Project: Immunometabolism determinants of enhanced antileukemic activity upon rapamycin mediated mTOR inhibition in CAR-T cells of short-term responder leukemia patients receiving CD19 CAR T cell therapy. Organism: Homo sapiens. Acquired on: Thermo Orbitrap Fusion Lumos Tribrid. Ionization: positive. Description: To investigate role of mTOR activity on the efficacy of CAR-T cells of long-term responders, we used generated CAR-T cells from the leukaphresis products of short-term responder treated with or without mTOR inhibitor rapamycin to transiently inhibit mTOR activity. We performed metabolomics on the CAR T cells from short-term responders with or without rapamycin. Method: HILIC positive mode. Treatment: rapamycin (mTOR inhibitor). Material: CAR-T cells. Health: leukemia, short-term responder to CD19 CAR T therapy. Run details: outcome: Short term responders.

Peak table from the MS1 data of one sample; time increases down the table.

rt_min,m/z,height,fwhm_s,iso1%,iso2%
6.60,578.5221,2.4e5,14,-,-
6.60,254.0179,2.3e5,43,-,-
6.60,105.0698,1.4e5,56,-,-
6.61,397.9630,1.6e5,13,-,-
6.62,334.1862,1.3e5,68,-,-
6.62,153.1022,1.2e5,33,-,-
6.63,100.0757,7.3e5,15,-,-
6.63,130.0862,1.7e5,105,-,-
6.63,163.1230,1.6e5,88,-,-
6.63,214.2529,1.6e5,27,-,-
6.63,318.1913,1.3e5,8,-,-
6.64,647.4587,6.7e5,74,56,-
6.64,221.1174,1.2e5,24,-,-
6.64,575.5031,1.1e5,19,-,-
6.65,716.5220,5.2e5,17,-,-
6.65,577.5188,4.7e5,17,-,-
6.66,103.1247,2.2e5,36,-,-
6.66,721.5518,1.5e5,15,-,-
6.66,211.1805,1.2e5,35,-,-
6.67,121.9661,1.2e6,5,-,-
6.67,102.1233,2.5e5,7,-,-
6.68,271.0143,5.3e5,62,-,-
6.68,144.9911,1.4e5,3,-,-
6.68,113.0597,1.2e5,16,-,-
6.69,144.9887,3.2e5,21,-,-
6.69,184.1082,1.3e5,39,-,-
6.70,81.0447,7.2e5,3,-,-
6.70,717.5256,2.4e5,17,-,-
6.70,183.1016,1.5e5,57,-,-
6.70,290.1057,1.4e5,41,-,-
6.70,570.4574,1.2e5,66,-,-
6.70,141.1022,1.2e5,66,-,-
6.70,143.1180,1.1e5,47,-,-
6.71,109.0760,2.3e5,64,-,-
6.72,113.0457,3.5e5,74,-,-
6.72,96.0444,1.4e5,65,-,-
6.72,200.2009,1.1e5,32,-,-
6.73,118.1226,1.2e6,9,-,-
6.73,139.1230,7.6e5,24,-,-
6.73,550.6284,4.5e5,325,-,-
6.74,152.0706,1.2e5,55,-,-
6.75,140.0455,1.1e5,45,-,-
6.76,81.0447,7.3e5,4,-,-
6.76,112.0393,3.6e5,66,-,-
6.76,102.1342,1.5e5,17,-,-
6.76,103.0614,1.5e5,42,-,-
6.77,88.1120,3.4e5,19,-,-
6.78,137.1073,3.6e5,13,-,-
6.78,87.0916,3.0e5,45,-,-
6.78,253.1911,1.5e5,23,-,-
6.78,270.2428,1.3e5,39,-,-
6.78,182.1289,1.2e5,56,-,-
6.79,102.1232,2.7e5,4,-,-
6.80,97.0760,5.9e5,30,-,-
6.81,74.0987,3.3e5,11,-,-
6.81,364.1422,2.3e5,67,-,-
6.81,217.1048,2.1e5,40,-,-
6.81,212.1282,1.3e5,48,-,-
6.81,110.0601,1.3e5,7,-,-
6.81,167.1067,1.3e5,20,-,-
6.81,429.0883,1.2e5,9,-,-
6.81,164.0567,1.1e5,39,-,-
6.82,75.0997,1.0e6,3,-,-
6.82,121.9661,9.2e5,3,-,-
6.82,205.0036,1.3e5,38,-,-
6.82,274.1650,1.2e5,8,-,-
6.83,178.0711,1.2e6,64,8,-
6.83,690.5063,2.9e5,20,-,-
6.83,268.9983,1.2e5,8,-,-
6.83,179.1067,1.2e5,34,-,-
6.84,360.3625,1.7e5,70,-,-
6.84,312.1555,1.4e5,34,-,-
6.84,154.0612,1.2e5,57,-,-
6.85,102.1236,2.9e5,6,-,-
6.87,121.9661,1.2e6,8,-,-
6.87,129.1022,6.6e5,12,-,-
6.87,87.0552,5.9e5,2,-,-
6.87,105.0656,4.2e5,3,-,-
6.87,290.2692,2.1e5,40,-,-
6.87,346.1316,1.9e5,77,-,-
6.87,208.9987,1.7e5,51,-,-
6.87,165.9829,1.3e5,17,-,-
6.88,551.6317,2.2e5,35,-,-
6.88,337.1429,2.1e5,66,-,-
6.88,117.0658,1.8e5,28,-,-
6.88,736.5423,1.3e5,31,-,-
6.89,432.2801,1.1e5,47,-,-
6.90,100.0757,5.8e5,14,-,-
6.90,88.0504,3.9e5,2,-,-
6.90,121.0841,2.9e5,23,-,-
6.90,186.9932,1.8e5,38,-,-
6.90,248.1698,1.6e5,24,-,-
6.90,128.0706,1.3e5,67,-,-
6.90,127.0502,1.2e5,21,-,-
6.92,75.0997,8.7e5,5,-,-
6.92,691.5096,1.3e5,18,-,-
6.92,137.0709,1.3e5,30,-,-
6.93,88.0505,1.1e6,2,-,-
6.93,224.1759,2.2e5,36,-,-
6.93,134.0964,1.9e5,18,-,-
